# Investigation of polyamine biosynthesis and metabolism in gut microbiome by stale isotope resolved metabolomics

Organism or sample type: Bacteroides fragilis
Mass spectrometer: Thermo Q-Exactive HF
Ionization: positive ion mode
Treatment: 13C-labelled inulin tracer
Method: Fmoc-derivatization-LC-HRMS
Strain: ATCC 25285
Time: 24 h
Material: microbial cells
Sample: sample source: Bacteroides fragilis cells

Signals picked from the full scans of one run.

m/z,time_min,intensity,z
245.0919,1.19,9.7e5,-
259.1080,1.19,8.2e5,-
530.0402,1.20,1.8e6,-
276.1346,1.20,1.3e6,-
130.0654,1.20,1.0e6,-
229.1185,1.21,3.2e6,-
211.1079,1.21,2.8e6,-
121.0651,1.21,1.7e6,-
345.0875,1.21,8.3e5,-
185.1287,1.22,6.2e6,-
227.1392,1.22,5.0e6,-
153.0408,1.22,4.5e6,-
219.1131,1.22,2.1e6,-
229.1010,1.22,2.0e6,-
181.0975,1.22,1.5e6,-
235.1080,1.22,1.2e6,-
187.1080,1.22,7.8e5,-
243.1342,1.23,3.2e6,-
213.0184,1.23,2.0e6,-
130.0501,1.23,1.6e6,-
277.1185,1.23,1.4e6,-
262.1270,1.23,1.4e6,-
256.0228,1.23,1.1e6,-
409.0936,1.23,8.6e5,-
245.1287,1.24,2.6e6,1
220.0569,1.24,9.3e5,-
212.1476,1.24,9.1e5,-
153.9813,1.25,9.7e5,-
171.9919,1.27,1.4e6,-
296.0460,1.29,7.1e6,1
90.5264,1.29,2.6e6,-
210.9802,1.29,2.2e6,-
195.0079,1.29,2.2e6,-
99.5316,1.29,2.1e6,-
236.0343,1.29,1.1e6,-
230.0606,1.30,8.6e5,-
220.9713,1.31,8.4e5,-
218.9745,1.32,1.4e6,-
185.9980,1.32,1.0e6,-
204.0085,1.35,6.5e6,-
